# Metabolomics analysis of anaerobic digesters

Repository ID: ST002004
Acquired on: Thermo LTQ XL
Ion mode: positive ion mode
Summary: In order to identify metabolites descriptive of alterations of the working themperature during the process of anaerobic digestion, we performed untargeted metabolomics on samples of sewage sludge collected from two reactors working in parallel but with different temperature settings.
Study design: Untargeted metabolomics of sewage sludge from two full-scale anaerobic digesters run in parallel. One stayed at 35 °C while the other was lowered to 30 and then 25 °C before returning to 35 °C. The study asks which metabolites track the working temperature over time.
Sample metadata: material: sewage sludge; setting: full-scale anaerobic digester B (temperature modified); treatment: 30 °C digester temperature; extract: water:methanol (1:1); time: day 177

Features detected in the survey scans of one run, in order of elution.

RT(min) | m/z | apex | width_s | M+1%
13.35 | 419.276 | 4.5e4 | 141 | -
13.35 | 326.067 | 4.2e4 | 12 | -
13.35 | 286.106 | 2.8e4 | 10 | -
13.35 | 207.159 | 1.2e4 | 25 | -
13.35 | 144.981 | 8.9e3 | 6 | -
13.35 | 82.970 | 8.2e3 | 12 | -
13.35 | 365.157 | 8.1e3 | 5 | -
13.35 | 256.938 | 8.0e3 | 7 | -
13.36 | 286.098 | 9.9e3 | 15 | -
13.38 | 150.094 | 1.5e4 | 53 | -
13.39 | 165.109 | 2.8e5 | 27 | -
13.39 | 178.125 | 7.0e4 | 43 | -
13.39 | 96.921 | 3.7e4 | 25 | -
13.39 | 164.140 | 1.2e4 | 11 | -
13.39 | 98.919 | 9.0e3 | 7 | -
13.41 | 193.144 | 8.6e3 | 13 | -
13.42 | 309.099 | 4.1e4 | 18 | -
13.42 | 325.072 | 4.0e4 | 4 | -
13.42 | 502.373 | 1.2e4 | 25 | -
13.45 | 80.993 | 1.3e4 | 48 | -
13.45 | 131.162 | 1.3e4 | 7 | -
13.47 | 262.981 | 9.3e4 | 28 | -
13.47 | 325.072 | 3.7e4 | 20 | -
13.47 | 200.017 | 1.9e4 | 4 | -
13.47 | 242.003 | 9.6e3 | 4 | -
13.48 | 98.975 | 2.3e4 | 7 | -
13.48 | 391.284 | 1.3e4 | 9 | -
13.48 | 124.086 | 1.2e4 | 30 | -
13.48 | 200.041 | 1.2e4 | 4 | -
13.48 | 339.971 | 9.9e3 | 38 | -
13.50 | 158.996 | 3.7e5 | 9 | -
13.50 | 131.117 | 6.8e4 | 15 | -
13.50 | 164.098 | 1.5e4 | 12 | -
13.50 | 305.087 | 1.3e4 | 12 | -
13.51 | 218.033 | 3.7e5 | 39 | 4
13.51 | 196.952 | 3.0e5 | 66 | 4
13.51 | 240.999 | 1.5e5 | 44 | -
13.51 | 324.061 | 9.3e3 | 7 | -
13.53 | 164.107 | 8.2e4 | 19 | -
13.53 | 183.047 | 2.8e4 | 12 | 38
